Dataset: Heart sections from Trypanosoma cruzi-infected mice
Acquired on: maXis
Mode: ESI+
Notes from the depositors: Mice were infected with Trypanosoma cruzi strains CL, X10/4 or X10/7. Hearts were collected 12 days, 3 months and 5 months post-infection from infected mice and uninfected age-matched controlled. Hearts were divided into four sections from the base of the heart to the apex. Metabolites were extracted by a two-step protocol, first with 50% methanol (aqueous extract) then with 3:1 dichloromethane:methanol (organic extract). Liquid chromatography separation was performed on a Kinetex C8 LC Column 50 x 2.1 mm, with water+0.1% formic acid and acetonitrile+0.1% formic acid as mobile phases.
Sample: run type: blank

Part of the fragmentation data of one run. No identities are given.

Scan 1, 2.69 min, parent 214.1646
75.0290 : 17
77.0064 : 13
77.0424 : 5
79.0240 : 100
93.0400 : 8
95.0174 : 14
97.0363 : 8
173.1407 : 5
191.1457 : 6

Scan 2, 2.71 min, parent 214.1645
75.0285 : 18
77.0079 : 10
77.0453 : 8
79.0241 : 100
80.0239 : 5
93.0389 : 18
95.0178 : 16
95.0552 : 4
95.0869 : 5
97.0359 : 8
115.0594 : 6
117.0758 : 7
147.0866 : 5
155.1276 : 6
156.1308 : 5
173.1367 : 6
191.1462 : 19
214.1633 : 9

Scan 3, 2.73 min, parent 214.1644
75.0301 : 11
77.0072 : 9
78.0084 : 5
79.0240 : 100
81.0248 : 5
93.0349 : 5
95.0199 : 11
97.0338 : 7
117.0754 : 14
127.0993 : 4
135.0889 : 4
145.1072 : 5
173.1381 : 8
191.1499 : 10
209.1626 : 4

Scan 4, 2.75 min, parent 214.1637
75.0287 : 13
77.0076 : 14
79.0236 : 100
80.0253 : 11
85.0497 : 4
93.0390 : 10
95.0199 : 16
97.0334 : 5
97.0491 : 7
99.0664 : 5
117.0735 : 9
173.1362 : 4
191.1445 : 4

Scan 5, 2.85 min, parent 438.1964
81.0717 : 12
87.0449 : 21
95.0884 : 21
97.0683 : 13
99.0461 : 11
107.0940 : 16
108.0863 : 15
109.0646 : 12
115.0617 : 21
119.0913 : 32
121.0723 : 21
123.0654 : 15
124.0930 : 16
125.0019 : 35
138.0905 : 14
139.1045 : 12
142.0780 : 14
146.0639 : 25
151.1152 : 16
157.0818 : 18
160.0785 : 16
162.0891 : 15
184.0790 : 19
193.1293 : 20
207.1032 : 11
213.1252 : 16
409.2175 : 17
438.1994 : 100

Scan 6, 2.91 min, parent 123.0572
78.0355 : 5
80.0525 : 77
81.0610 : 10
96.0497 : 7
123.0560 : 100

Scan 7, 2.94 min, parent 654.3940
86.0994 : 34
125.0025 : 25
184.0751 : 100
185.0810 : 5
652.3879 : 5

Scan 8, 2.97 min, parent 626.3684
86.0991 : 25
98.9868 : 5
125.0019 : 35
184.0755 : 100
185.0818 : 6
313.2742 : 5
608.3633 : 4
626.3688 : 6

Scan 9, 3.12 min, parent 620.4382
86.1000 : 40
87.0457 : 6
89.0640 : 6
93.0737 : 4
125.0016 : 30
184.0760 : 100
277.2176 : 4
340.2964 : 6
620.4448 : 4

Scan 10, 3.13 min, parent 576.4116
86.0989 : 43
125.0022 : 43
184.0761 : 100

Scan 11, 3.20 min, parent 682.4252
86.0987 : 27
104.1092 : 5
125.0012 : 16
184.0758 : 100
185.0790 : 9
341.3020 : 4
680.4121 : 5

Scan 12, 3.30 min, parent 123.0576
78.0367 : 23
80.0511 : 41
81.0572 : 12
96.0466 : 34
105.0500 : 11
123.0586 : 100

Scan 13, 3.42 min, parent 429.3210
85.1070 : 9
104.0779 : 8
105.0692 : 9
107.0895 : 6
108.0836 : 7
120.0807 : 4
123.1233 : 6
129.1377 : 7
130.9996 : 6
133.0729 : 7
143.0874 : 5
151.1757 : 8
171.1194 : 5
175.1296 : 6
184.0721 : 6
185.1204 : 6
214.0123 : 3
227.0143 : 4
227.0976 : 9
261.1357 : 4
426.3654 : 5
429.3213 : 100

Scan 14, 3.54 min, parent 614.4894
79.0590 : 24
84.0472 : 13
84.0833 : 14
86.0992 : 46
87.0464 : 26
89.0624 : 45
91.0606 : 14
98.0986 : 15
104.1107 : 26
110.0716 : 15
111.0458 : 15
123.0433 : 13
125.0005 : 42
133.0901 : 39
135.0526 : 13
137.0641 : 14
137.0785 : 18
177.1137 : 16
184.0759 : 100
185.0797 : 19
187.1451 : 22
221.1354 : 19
235.1116 : 16
341.3102 : 35
415.2575 : 35
422.2938 : 14
426.3314 : 20
614.4876 : 51

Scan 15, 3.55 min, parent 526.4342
83.0884 : 10
86.0985 : 56
87.0460 : 11
87.0939 : 12
89.0618 : 44
98.9939 : 12
104.0729 : 10
104.1105 : 83
105.0734 : 20
107.0793 : 10
119.0901 : 12
124.9861 : 13
125.0033 : 50
133.0883 : 16
150.1377 : 12
155.0180 : 16
184.0749 : 100
193.1254 : 10
284.2963 : 11
314.2707 : 11
327.2064 : 30
334.1493 : 12
341.3007 : 30
342.3028 : 27
410.3160 : 12
483.3037 : 10
524.3630 : 11
526.4373 : 14

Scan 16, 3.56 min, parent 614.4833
81.0367 : 15
84.0826 : 9
85.1070 : 17
86.0998 : 22
89.0620 : 19
98.9874 : 17
107.0539 : 11
109.1024 : 9
125.0010 : 14
125.0648 : 12
129.1051 : 11
133.0861 : 27
135.0464 : 14
136.0796 : 12
159.0619 : 11
159.1220 : 9
184.0758 : 100
186.0837 : 12
189.1329 : 9
216.9820 : 9
222.0922 : 9
254.0816 : 9
288.0702 : 9
307.0982 : 9
415.2055 : 9
425.3380 : 9
426.3341 : 14
529.8042 : 9

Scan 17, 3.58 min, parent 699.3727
79.0569 : 8
83.0863 : 7
85.1044 : 6
86.0998 : 19
95.0833 : 5
99.0445 : 5
125.0020 : 31
129.0571 : 5
184.0757 : 100
341.3021 : 7
439.3428 : 29
440.3439 : 8
441.3493 : 4

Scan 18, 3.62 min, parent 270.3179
112.1156 : 12
113.0591 : 8
116.9848 : 11
145.0011 : 10
155.0630 : 13
158.0790 : 8
189.1288 : 11
201.0916 : 14
202.1624 : 11
205.1284 : 10
216.0342 : 9
270.3198 : 100

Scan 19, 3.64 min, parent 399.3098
79.0517 : 5
81.0759 : 11
81.1167 : 2
98.9825 : 4
103.0576 : 5
119.0865 : 7
125.0036 : 4
149.0705 : 4
164.9097 : 5
172.9532 : 8
184.0697 : 5
202.1270 : 7
209.1927 : 5
210.9299 : 5
265.0385 : 2
297.1016 : 4
363.2016 : 4
379.3205 : 5
385.1996 : 4
396.4252 : 5
399.3095 : 100

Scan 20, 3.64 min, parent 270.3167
98.9754 : 14
149.0956 : 7
238.0441 : 12
252.2665 : 9
270.3205 : 100

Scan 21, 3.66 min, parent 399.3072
86.1023 : 11
105.0469 : 11
107.0871 : 8
112.1099 : 14
124.9976 : 9
135.1170 : 7
137.0986 : 13
148.0817 : 7
181.0428 : 4
184.0734 : 9
189.1617 : 10
228.1734 : 6
247.0521 : 7
255.1788 : 13
361.3121 : 7
396.2899 : 7
399.3063 : 100

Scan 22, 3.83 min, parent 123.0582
80.0531 : 67
80.0911 : 9
81.0551 : 17
96.0491 : 17
106.0680 : 9
107.0634 : 8
123.0591 : 100

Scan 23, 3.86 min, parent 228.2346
74.9415 : 6
81.0727 : 9
84.0818 : 12
93.0779 : 6
98.1008 : 5
169.0753 : 5
210.2208 : 7
228.2363 : 100

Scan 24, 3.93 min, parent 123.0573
80.0515 : 29
83.0620 : 7
123.0586 : 100

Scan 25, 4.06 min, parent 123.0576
80.0522 : 35
95.0609 : 16
96.0446 : 5
106.0304 : 7
123.0568 : 100

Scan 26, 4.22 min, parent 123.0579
79.0447 : 10
80.0519 : 63
83.0653 : 16
95.0514 : 11
106.0339 : 11
123.0574 : 100

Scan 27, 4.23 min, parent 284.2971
88.0815 : 14
93.0686 : 5
97.0692 : 8
102.0949 : 13
110.0987 : 8
115.9653 : 6
121.1023 : 10
125.0027 : 16
134.0925 : 12
162.1005 : 12
167.0553 : 9
173.1449 : 16
265.2663 : 11
284.2995 : 100

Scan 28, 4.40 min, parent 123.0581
80.0524 : 94
80.1007 : 4
84.0469 : 11
96.0475 : 33
123.0589 : 100

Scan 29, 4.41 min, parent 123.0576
78.0365 : 23
80.0519 : 58
123.0571 : 100

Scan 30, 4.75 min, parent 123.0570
80.0519 : 100
83.0666 : 26
87.9746 : 16
123.0564 : 64

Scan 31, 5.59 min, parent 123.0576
78.0352 : 6
79.0444 : 10
80.0524 : 100
82.0561 : 7
82.0692 : 11
83.0569 : 9
93.0571 : 7
108.0582 : 8
123.0558 : 52

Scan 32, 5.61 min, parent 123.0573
79.0385 : 11
79.0566 : 11
80.0531 : 100
82.0706 : 29
83.0633 : 19
96.0450 : 8
106.0328 : 34
123.0583 : 89

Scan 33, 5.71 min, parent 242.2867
93.0730 : 6
95.0152 : 7
129.0503 : 24
168.0544 : 7
179.1234 : 4
226.1810 : 9
242.2881 : 100

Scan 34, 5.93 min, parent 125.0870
82.0667 : 17
83.0640 : 67
107.0624 : 22
125.0855 : 100

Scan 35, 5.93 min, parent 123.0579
78.0380 : 11
80.0523 : 74
84.0452 : 12
107.0636 : 12
123.0591 : 100

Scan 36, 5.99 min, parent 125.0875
80.0513 : 19
81.0524 : 13
83.0623 : 100
85.0309 : 28

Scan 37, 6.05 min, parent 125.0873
83.0622 : 53
84.0665 : 22
107.0633 : 53
107.1381 : 13
125.0871 : 100

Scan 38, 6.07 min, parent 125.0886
80.0523 : 28
81.0540 : 29
83.0630 : 100
84.0481 : 32
107.0613 : 17
125.0885 : 30

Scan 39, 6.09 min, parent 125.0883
83.0617 : 100
84.0614 : 18
125.0877 : 40

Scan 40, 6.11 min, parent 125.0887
79.0391 : 20
83.0611 : 21
84.0597 : 42
107.0576 : 23
125.0885 : 100

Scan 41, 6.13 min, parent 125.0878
83.0631 : 100
84.0516 : 19
107.0640 : 28
125.0849 : 87

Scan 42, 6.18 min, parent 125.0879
81.0555 : 34
83.0625 : 100
84.0568 : 57
106.0676 : 26
107.0690 : 37
125.0873 : 76

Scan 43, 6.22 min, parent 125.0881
79.1006 : 15
80.0516 : 70
82.9368 : 22
83.0623 : 100
84.0574 : 63
96.0419 : 34
107.0611 : 40
107.0895 : 29

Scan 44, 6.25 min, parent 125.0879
83.0626 : 100
84.0466 : 13
97.0780 : 60
107.0597 : 29

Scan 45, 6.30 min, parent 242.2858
82.0554 : 10
113.0195 : 13
115.0112 : 11
127.0561 : 7
128.0385 : 7
130.0181 : 12
132.0809 : 11
146.0426 : 6
161.0555 : 11
201.0767 : 7
242.2878 : 100

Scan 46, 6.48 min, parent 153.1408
83.0694 : 12
110.0746 : 18
113.0634 : 10
114.0983 : 12
128.0515 : 6
153.1410 : 100

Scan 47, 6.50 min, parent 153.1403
83.0609 : 6
91.0596 : 11
92.0619 : 9
96.0825 : 9
111.0605 : 5
124.0761 : 7
125.1090 : 13
153.1405 : 100

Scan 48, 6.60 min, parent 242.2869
77.0069 : 10
95.0084 : 10
113.0197 : 9
129.0484 : 15
131.0260 : 10
140.0585 : 15
145.0440 : 10
148.9031 : 11
155.0871 : 7
168.0620 : 25
171.1133 : 8
173.1073 : 16
199.1105 : 12
213.1432 : 10
224.1233 : 8
224.1718 : 9
242.2880 : 100

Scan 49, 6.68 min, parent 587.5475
77.0411 : 4
85.0322 : 5
97.1038 : 12
103.0420 : 5
125.1023 : 4
126.1349 : 7
147.0710 : 6
149.0994 : 6
174.1041 : 4
184.0767 : 18
186.2241 : 5
273.1808 : 7
282.2860 : 4
330.3083 : 5
333.3133 : 7
343.1378 : 4
447.3068 : 6
584.2577 : 3
585.4862 : 2
587.5503 : 100

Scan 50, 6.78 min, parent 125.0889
80.0531 : 7
83.0632 : 100
84.0457 : 8
84.0666 : 12
107.0598 : 11
109.0564 : 13

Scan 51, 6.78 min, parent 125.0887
81.0558 : 12
82.0672 : 11
83.0636 : 100
84.0471 : 18
84.0603 : 25
97.0791 : 11
107.0602 : 4
125.0870 : 55
